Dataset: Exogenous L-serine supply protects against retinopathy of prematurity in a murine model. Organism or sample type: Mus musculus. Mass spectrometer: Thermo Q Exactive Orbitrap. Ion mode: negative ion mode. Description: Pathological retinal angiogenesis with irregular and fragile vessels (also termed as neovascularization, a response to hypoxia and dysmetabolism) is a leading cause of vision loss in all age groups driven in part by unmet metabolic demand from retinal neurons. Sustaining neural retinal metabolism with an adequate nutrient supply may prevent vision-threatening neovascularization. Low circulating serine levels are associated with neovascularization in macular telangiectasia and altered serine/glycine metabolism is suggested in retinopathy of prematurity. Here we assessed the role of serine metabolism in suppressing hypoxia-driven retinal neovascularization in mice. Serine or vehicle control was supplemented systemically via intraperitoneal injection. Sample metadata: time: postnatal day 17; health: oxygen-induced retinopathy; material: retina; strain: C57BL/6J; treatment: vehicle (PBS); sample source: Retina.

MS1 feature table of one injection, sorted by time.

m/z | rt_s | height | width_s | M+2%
129.0906 | 121 | 1.3e4 | 5 | -
256.1190 | 121 | 1.2e4 | 7 | -
84.7656 | 122 | 2.0e4 | 26 | -
166.0970 | 122 | 1.3e4 | 33 | -
183.0099 | 123 | 1.4e4 | 53 | -
293.8897 | 123 | 1.3e4 | 21 | -
152.0449 | 125 | 1.0e5 | 115 | -
140.0450 | 125 | 9.9e4 | 5 | -
113.0342 | 125 | 9.1e4 | 5 | -
179.0559 | 125 | 7.8e4 | 5 | -
150.0292 | 125 | 6.9e4 | 9 | -
127.0498 | 125 | 6.3e4 | 103 | -
94.0397 | 125 | 6.2e4 | 11 | -
84.0190 | 125 | 6.0e4 | 133 | -
139.0498 | 125 | 5.7e4 | 11 | -
97.0030 | 125 | 5.6e4 | 9 | -
123.0185 | 125 | 5.2e4 | 64 | -
110.0233 | 125 | 5.1e4 | 5 | -
107.0146 | 125 | 4.6e4 | 21 | -
153.0290 | 125 | 4.5e4 | 8 | -
94.0033 | 125 | 3.6e4 | 5 | -
182.0555 | 125 | 3.0e4 | 9 | -
135.0185 | 125 | 2.9e4 | 12 | -
189.0401 | 125 | 2.8e4 | 7 | -
109.0505 | 125 | 2.8e4 | 12 | -
233.9229 | 125 | 2.3e4 | 22 | -
180.0400 | 125 | 1.9e4 | 7 | -
155.0446 | 125 | 1.9e4 | 24 | -
126.0657 | 125 | 1.9e4 | 49 | -
183.0508 | 125 | 1.7e4 | 14 | -
153.0766 | 125 | 1.7e4 | 26 | -
132.0288 | 125 | 1.6e4 | 42 | -
256.9597 | 125 | 1.6e4 | 28 | -
150.0486 | 125 | 1.6e4 | 13 | -
201.0959 | 125 | 1.4e4 | 33 | -
108.0269 | 125 | 1.2e4 | 11 | -
134.0582 | 126 | 3.6e4 | 17 | -
94.9623 | 126 | 2.8e4 | 21 | -
85.0394 | 126 | 1.8e4 | 111 | -
214.8313 | 126 | 1.8e4 | 46 | -
258.9197 | 126 | 1.5e4 | 41 | -
337.1829 | 126 | 1.3e4 | 25 | -
120.0151 | 127 | 4.3e4 | 157 | -
202.1083 | 127 | 1.5e4 | 24 | -
235.9521 | 127 | 1.4e4 | 21 | -
116.9580 | 127 | 1.3e4 | 53 | -
88.4968 | 129 | 1.6e4 | 9 | -
313.1739 | 130 | 1.9e4 | 25 | -
258.1094 | 130 | 1.6e4 | 20 | -
293.1257 | 130 | 1.4e4 | 15 | -
575.2055 | 130 | 1.2e4 | 7 | -
327.1894 | 131 | 1.6e4 | 34 | -
156.0299 | 134 | 1.2e4 | 7 | -
238.1084 | 134 | 1.2e4 | 29 | -
107.0554 | 135 | 2.8e4 | 13 | -
259.0936 | 136 | 1.3e4 | 26 | -
254.2195 | 136 | 1.2e4 | 14 | -
233.9832 | 136 | 1.2e4 | 5 | -
341.2049 | 136 | 1.2e4 | 8 | -
211.0802 | 138 | 1.2e4 | 29 | -
82.9528 | 140 | 1.4e4 | 26 | -
217.1080 | 142 | 1.5e4 | 34 | -
109.0599 | 142 | 1.3e4 | 24 | -
196.9706 | 142 | 1.2e4 | 9 | -
208.0613 | 143 | 2.1e4 | 26 | -
227.0923 | 143 | 1.2e4 | 20 | -
145.0140 | 144 | 1.5e4 | 13 | -
78.3923 | 146 | 1.7e4 | 5 | -
203.0752 | 146 | 1.4e4 | 25 | -
100.6901 | 146 | 1.2e4 | 16 | -
298.1549 | 147 | 6.7e4 | 158 | -
134.8633 | 147 | 1.6e4 | 57 | -
222.0230 | 147 | 1.5e4 | 16 | -
221.0293 | 147 | 1.5e4 | 7 | -
235.9522 | 147 | 1.5e4 | 9 | -
471.1165 | 147 | 1.2e4 | 22 | -
106.0201 | 148 | 9.7e4 | 24 | -
139.0055 | 148 | 1.7e4 | 112 | -
280.0937 | 148 | 1.2e4 | 16 | -
323.1671 | 148 | 1.2e4 | 8 | -
94.9626 | 150 | 2.5e4 | 14 | -
215.8362 | 152 | 2.5e4 | 63 | -
256.9597 | 152 | 2.0e4 | 8 | -
108.0462 | 155 | 1.7e4 | 22 | -
281.1143 | 155 | 1.6e4 | 18 | -
153.0290 | 155 | 1.4e4 | 14 | -
184.0693 | 155 | 1.3e4 | 21 | -
132.0307 | 155 | 1.2e4 | 25 | -
189.0403 | 156 | 1.3e4 | 12 | -
203.0671 | 157 | 1.7e4 | 10 | -
865.5003 | 159 | 5.3e4 | 11 | -
144.0188 | 159 | 1.6e4 | 47 | -
222.0240 | 159 | 1.3e4 | 12 | -
103.0387 | 159 | 1.2e4 | 13 | -
85.0030 | 159 | 1.2e4 | 22 | -
747.5164 | 160 | 8.6e4 | 21 | -
769.5008 | 160 | 3.0e4 | 8 | -
882.5256 | 161 | 5.3e4 | 10 | -
883.5316 | 163 | 8.9e4 | 15 | -
438.7436 | 163 | 6.4e4 | 11 | -
134.0581 | 163 | 4.3e4 | 5 | -
196.8653 | 163 | 4.3e4 | 71 | -
810.5271 | 163 | 3.6e4 | 20 | -
938.5524 | 166 | 9.2e4 | 11 | -
84.7662 | 166 | 9.0e4 | 9 | -
134.0538 | 166 | 8.2e4 | 10 | -
78.3913 | 166 | 7.8e4 | 11 | -
88.4961 | 166 | 7.2e4 | 5 | -
344.0925 | 166 | 5.9e4 | 13 | -
100.6890 | 166 | 5.5e4 | 9 | -
353.9834 | 166 | 5.3e4 | 16 | -
157.3271 | 166 | 5.2e4 | 11 | -
468.2268 | 166 | 4.8e4 | 14 | -
301.1046 | 166 | 4.5e4 | 11 | -
115.5861 | 166 | 3.7e4 | 11 | -
96.0316 | 166 | 2.8e4 | 45 | -
78.3919 | 167 | 9.8e4 | 14 | -
84.7653 | 167 | 9.6e4 | 6 | -
429.2161 | 167 | 9.1e4 | 14 | -
272.1361 | 167 | 8.2e4 | 12 | -
88.4976 | 167 | 7.1e4 | 13 | -
279.1624 | 167 | 6.8e4 | 8 | -
355.2625 | 167 | 6.7e4 | 10 | -
316.0243 | 167 | 6.3e4 | 10 | -
266.3370 | 167 | 6.2e4 | 9 | -
115.5876 | 167 | 6.2e4 | 8 | -
121.9981 | 167 | 6.1e4 | 17 | -
629.3063 | 167 | 6.0e4 | 11 | -
279.6932 | 167 | 5.6e4 | 12 | -
69.9233 | 167 | 5.3e4 | 11 | -
269.1463 | 167 | 5.1e4 | 8 | -
226.5523 | 167 | 5.0e4 | 13 | -
263.9635 | 167 | 5.0e4 | 11 | -
78.3611 | 167 | 4.1e4 | 9 | -
482.2420 | 167 | 4.1e4 | 13 | -
255.3049 | 167 | 3.8e4 | 20 | -
416.7593 | 167 | 3.7e4 | 12 | -
88.8881 | 167 | 3.6e4 | 17 | -
95.9493 | 167 | 3.6e4 | 9 | -
69.8976 | 167 | 3.2e4 | 13 | -
86.1883 | 167 | 3.2e4 | 12 | -
81.1441 | 167 | 3.1e4 | 8 | -
78.3898 | 167 | 3.0e4 | 11 | -
86.6294 | 167 | 3.0e4 | 8 | -
122.0631 | 167 | 3.0e4 | 8 | -
91.7175 | 167 | 2.8e4 | 6 | -
71.0125 | 167 | 2.5e4 | 29 | -
68.4089 | 167 | 2.1e4 | 11 | -
792.5377 | 169 | 9.4e4 | 28 | -
372.1948 | 169 | 8.6e4 | 10 | -
135.0297 | 169 | 8.3e4 | 68 | -
307.2629 | 169 | 7.8e4 | 11 | -
79.9543 | 169 | 6.4e4 | 11 | -
425.2213 | 169 | 5.9e4 | 14 | -
157.3287 | 169 | 5.7e4 | 11 | -
403.2003 | 169 | 5.4e4 | 13 | -
462.3480 | 169 | 5.2e4 | 8 | -
125.0706 | 169 | 4.9e4 | 18 | -
69.9239 | 169 | 4.7e4 | 11 | -
906.2072 | 169 | 4.7e4 | 16 | -
187.2342 | 169 | 4.1e4 | 13 | -
85.7500 | 169 | 3.9e4 | 9 | -
187.0974 | 169 | 3.7e4 | 31 | -
214.0913 | 169 | 3.5e4 | 18 | -
115.5890 | 169 | 3.5e4 | 15 | -
83.3991 | 169 | 3.4e4 | 9 | -
250.0835 | 169 | 3.0e4 | 23 | -
190.0800 | 169 | 2.3e4 | 27 | -
88.4968 | 170 | 6.6e4 | 10 | -
100.6899 | 170 | 6.4e4 | 13 | -
134.0553 | 170 | 5.8e4 | 13 | -
78.3607 | 170 | 4.4e4 | 11 | -
315.1024 | 170 | 4.4e4 | 10 | -
78.3925 | 170 | 4.3e4 | 28 | -
160.0245 | 170 | 4.2e4 | 19 | -
67.1818 | 170 | 4.0e4 | 13 | -
309.2788 | 170 | 3.6e4 | 16 | -
89.8165 | 170 | 3.1e4 | 17 | -
195.9675 | 172 | 1.0e5 | 23 | -
219.1741 | 172 | 8.1e4 | 16 | -
241.2162 | 172 | 7.5e4 | 15 | -
233.1534 | 172 | 7.3e4 | 7 | -
105.9345 | 172 | 7.2e4 | 11 | -
766.5202 | 172 | 6.6e4 | 30 | -
331.2630 | 172 | 6.4e4 | 14 | -
203.8675 | 172 | 5.3e4 | 19 | -
205.1583 | 172 | 4.7e4 | 8 | -
77.9683 | 172 | 4.3e4 | 49 | -
190.0607 | 172 | 2.6e4 | 15 | -
223.1690 | 174 | 1.0e5 | 9 | -
894.5844 | 174 | 9.5e4 | 29 | -
842.5529 | 174 | 7.5e4 | 26 | -
197.9658 | 174 | 6.9e4 | 10 | -
119.9933 | 174 | 6.7e4 | 13 | -
269.2108 | 174 | 6.4e4 | 10 | -
277.1433 | 174 | 6.2e4 | 10 | -
297.2421 | 174 | 6.1e4 | 9 | -
208.9260 | 174 | 5.2e4 | 7 | -
818.5530 | 174 | 4.6e4 | 29 | -
793.5411 | 174 | 4.6e4 | 21 | -
788.5212 | 174 | 4.2e4 | 32 | -
226.0833 | 174 | 3.9e4 | 28 | -
231.0986 | 174 | 3.9e4 | 24 | -
299.2577 | 174 | 3.9e4 | 9 | -
121.0586 | 174 | 3.4e4 | 37 | -
122.0538 | 174 | 3.4e4 | 31 | -
121.0123 | 174 | 3.3e4 | 155 | -
130.9297 | 174 | 3.3e4 | 10 | -
93.0445 | 174 | 2.9e4 | 28 | -
134.0457 | 174 | 2.6e4 | 38 | -
215.1036 | 174 | 2.3e4 | 32 | -
183.0661 | 175 | 9.9e4 | 32 | -
213.1846 | 175 | 9.3e4 | 8 | -
203.0923 | 175 | 8.9e4 | 54 | -
268.0670 | 175 | 8.2e4 | 8 | -
154.9409 | 175 | 6.9e4 | 11 | -
239.0583 | 175 | 6.4e4 | 18 | -
223.0270 | 175 | 6.1e4 | 12 | -
746.5112 | 175 | 5.3e4 | 54 | -
134.0583 | 175 | 4.9e4 | 13 | -
224.0928 | 175 | 4.8e4 | 13 | -
205.0716 | 175 | 4.6e4 | 8 | -
111.0186 | 175 | 4.6e4 | 13 | -
67.0288 | 175 | 4.3e4 | 25 | -
285.2209 | 175 | 4.1e4 | 13 | -
158.0344 | 175 | 4.0e4 | 13 | -
100.0390 | 175 | 3.9e4 | 10 | -
223.0723 | 175 | 3.8e4 | 35 | -
277.1795 | 175 | 3.8e4 | 8 | -
146.0456 | 175 | 3.3e4 | 13 | -
251.1037 | 175 | 3.3e4 | 36 | -
92.0322 | 175 | 3.3e4 | 34 | -
213.0768 | 175 | 3.2e4 | 24 | -
131.0429 | 175 | 3.2e4 | 30 | -
187.0803 | 175 | 3.1e4 | 38 | -
144.0426 | 175 | 2.8e4 | 37 | -
123.0185 | 175 | 2.7e4 | 33 | -
119.0430 | 175 | 2.7e4 | 25 | -
174.0406 | 175 | 2.6e4 | 30 | -
390.2380 | 175 | 2.5e4 | 7 | -
120.0427 | 175 | 2.5e4 | 29 | -
163.1113 | 177 | 5.8e4 | 8 | -
227.1036 | 177 | 5.1e4 | 33 | -
107.0548 | 177 | 4.2e4 | 60 | -
193.0716 | 177 | 4.0e4 | 10 | -
123.0661 | 177 | 3.0e4 | 28 | -
158.0537 | 177 | 2.9e4 | 33 | -
267.0987 | 177 | 2.6e4 | 27 | -
149.0706 | 177 | 2.5e4 | 10 | -
247.0426 | 177 | 2.2e4 | 7 | -
253.1193 | 177 | 2.1e4 | 24 | -
264.0991 | 177 | 2.0e4 | 8 | -
151.0385 | 179 | 6.6e4 | 11 | -
271.2267 | 179 | 4.1e4 | 13 | -
205.8657 | 179 | 4.0e4 | 28 | -
241.1796 | 179 | 3.4e4 | 8 | -
295.1537 | 179 | 3.3e4 | 8 | -
215.8362 | 179 | 2.3e4 | 6 | -
270.1095 | 179 | 1.9e4 | 27 | -
269.9662 | 180 | 1.0e5 | 11 | -
226.1799 | 180 | 6.4e4 | 11 | -
197.1532 | 180 | 6.4e4 | 10 | -
309.1692 | 180 | 6.4e4 | 13 | -
271.9617 | 180 | 4.7e4 | 10 | -
207.1375 | 180 | 2.7e4 | 8 | -
209.1532 | 180 | 2.6e4 | 19 | -
327.1790 | 180 | 2.4e4 | 10 | -
208.0998 | 182 | 9.1e4 | 8 | -
187.1324 | 182 | 3.1e4 | 13 | -
215.1639 | 182 | 2.6e4 | 21 | -
138.0181 | 182 | 2.4e4 | 8 | -
315.2528 | 182 | 2.1e4 | 6 | -
772.5264 | 182 | 2.1e4 | 38 | -
870.5846 | 183 | 6.7e4 | 36 | -
225.7944 | 183 | 5.8e4 | 11 | -
134.8632 | 183 | 5.2e4 | 20 | -
125.8976 | 183 | 4.2e4 | 36 | -
846.5837 | 183 | 3.7e4 | 24 | -
167.9732 | 183 | 3.5e4 | 10 | -
127.8958 | 183 | 2.9e4 | 22 | -
764.5171 | 183 | 2.1e4 | 13 | -
763.5583 | 183 | 2.1e4 | 38 | -
84.0078 | 183 | 1.8e4 | 6 | -
673.4795 | 183 | 1.8e4 | 33 | -
83.0374 | 183 | 1.5e4 | 22 | -
223.7970 | 185 | 9.7e4 | 11 | -
125.8989 | 185 | 7.8e4 | 25 | -
189.1078 | 185 | 4.5e4 | 8 | -
263.0463 | 185 | 4.2e4 | 13 | -
136.8617 | 185 | 4.1e4 | 13 | -
99.0009 | 185 | 4.0e4 | 8 | -
722.5114 | 185 | 3.5e4 | 39 | -
767.5243 | 185 | 3.1e4 | 24 | -
272.1426 | 185 | 2.2e4 | 8 | -
775.5456 | 185 | 2.2e4 | 11 | -
844.5658 | 185 | 2.1e4 | 13 | -
183.1376 | 185 | 1.8e4 | 9 | -
162.9804 | 187 | 1.0e5 | 11 | -
188.0631 | 187 | 8.5e4 | 8 | -
149.0080 | 187 | 8.4e4 | 8 | -
236.0112 | 187 | 7.6e4 | 8 | -
221.7991 | 187 | 7.5e4 | 13 | -
105.0163 | 187 | 6.5e4 | 7 | -
133.0111 | 187 | 5.4e4 | 7 | -
135.9694 | 187 | 5.0e4 | 10 | -
155.0131 | 187 | 3.7e4 | 8 | -
153.0174 | 187 | 3.6e4 | 7 | -
169.1219 | 187 | 3.1e4 | 10 | -
123.0378 | 187 | 1.6e4 | 22 | -
133.9981 | 187 | 1.5e4 | 25 | -
568.2668 | 188 | 7.8e4 | 15 | -
107.0147 | 188 | 3.6e4 | 20 | -
333.1963 | 188 | 3.2e4 | 8 | -
212.8333 | 188 | 2.5e4 | 14 | -
437.2659 | 188 | 2.3e4 | 18 | -
186.0406 | 188 | 1.6e4 | 79 | -
462.3482 | 188 | 1.4e4 | 13 | -
199.0972 | 188 | 1.4e4 | 14 | -
83.0100 | 188 | 1.4e4 | 18 | -
738.5061 | 188 | 1.3e4 | 15 | -
584.3554 | 190 | 6.3e4 | 21 | -
464.3129 | 190 | 3.5e4 | 18 | -
213.1481 | 190 | 3.1e4 | 16 | -
311.1157 | 190 | 1.9e4 | 17 | -
435.2503 | 190 | 1.9e4 | 16 | -
253.1432 | 190 | 1.7e4 | 8 | -
241.1193 | 190 | 1.6e4 | 12 | -
199.0804 | 190 | 1.6e4 | 28 | -
137.0260 | 190 | 1.3e4 | 12 | -
231.9304 | 192 | 1.0e5 | 12 | -
172.1328 | 192 | 3.2e4 | 6 | -
524.2971 | 192 | 3.2e4 | 18 | -
796.5591 | 192 | 1.9e4 | 33 | -
205.1080 | 192 | 1.8e4 | 12 | -
141.0191 | 192 | 1.7e4 | 35 | -
181.0716 | 192 | 1.4e4 | 12 | -
195.0873 | 192 | 1.4e4 | 19 | -
178.0800 | 192 | 1.3e4 | 10 | -
270.1157 | 193 | 4.9e4 | 6 | -
599.3188 | 193 | 3.7e4 | 19 | -
239.9815 | 193 | 3.1e4 | 9 | -
155.1063 | 193 | 3.1e4 | 7 | -
109.9406 | 193 | 2.4e4 | 15 | -
137.0705 | 193 | 2.4e4 | 21 | -
214.0913 | 193 | 1.6e4 | 20 | -
96.0442 | 193 | 1.5e4 | 24 | -
500.2769 | 194 | 5.0e4 | 14 | -
315.1735 | 194 | 4.1e4 | 6 | -
619.2877 | 194 | 3.7e4 | 13 | -
436.2820 | 194 | 3.4e4 | 14 | -
177.0905 | 194 | 3.0e4 | 6 | -
478.2924 | 194 | 2.7e4 | 13 | -
318.8676 | 194 | 2.4e4 | 19 | -
351.9788 | 194 | 1.8e4 | 7 | -
244.1192 | 194 | 1.6e4 | 13 | -
571.2877 | 196 | 4.5e4 | 13 | -
628.3238 | 196 | 3.7e4 | 21 | -
582.3394 | 196 | 2.7e4 | 14 | -
228.2036 | 196 | 2.6e4 | 11 | -
163.0691 | 196 | 1.5e4 | 20 | -
84.7664 | 196 | 1.5e4 | 10 | -
78.9578 | 196 | 1.3e4 | 20 | -
249.0880 | 196 | 1.3e4 | 12 | -
106.0591 | 197 | 1.0e5 | 17 | -
452.2768 | 197 | 8.0e4 | 12 | -
409.2345 | 197 | 6.4e4 | 16 | -
225.1845 | 197 | 5.5e4 | 11 | -
749.5293 | 197 | 1.5e4 | 28 | -
124.0582 | 197 | 1.2e4 | 8 | -
246.9904 | 199 | 5.7e4 | 10 | -
159.1010 | 199 | 3.3e4 | 11 | -
173.1168 | 199 | 3.2e4 | 8 | -
109.0505 | 199 | 1.4e4 | 22 | -
135.0378 | 199 | 1.2e4 | 13 | -
217.1080 | 199 | 1.2e4 | 16 | -
201.1117 | 200 | 6.1e4 | 11 | -
188.0371 | 200 | 3.4e4 | 5 | -
209.9886 | 201 | 5.3e4 | 6 | -
154.9408 | 201 | 4.5e4 | 14 | -
151.9652 | 201 | 3.3e4 | 12 | -
514.2826 | 201 | 3.0e4 | 6 | -
179.9932 | 201 | 2.6e4 | 11 | -
94.9623 | 201 | 2.4e4 | 67 | -
917.4754 | 201 | 1.6e4 | 10 | -
101.0594 | 201 | 1.4e4 | 36 | -
195.9674 | 203 | 1.0e5 | 17 | -
313.1181 | 203 | 9.3e4 | 6 | -
134.0584 | 203 | 5.7e4 | 19 | -
313.1311 | 203 | 5.6e4 | 6 | -
185.1167 | 203 | 4.0e4 | 8 | -
155.0698 | 203 | 3.8e4 | 7 | -
228.1592 | 203 | 2.8e4 | 8 | -
197.1532 | 203 | 2.5e4 | 6 | -
156.9391 | 203 | 2.4e4 | 29 | -
130.9297 | 203 | 2.0e4 | 11 | -
177.0403 | 203 | 1.8e4 | 25 | -
233.9833 | 203 | 1.5e4 | 11 | -
303.2317 | 204 | 9.9e4 | 6 | -
203.8675 | 204 | 9.3e4 | 10 | -
134.0590 | 204 | 8.4e4 | 6 | -
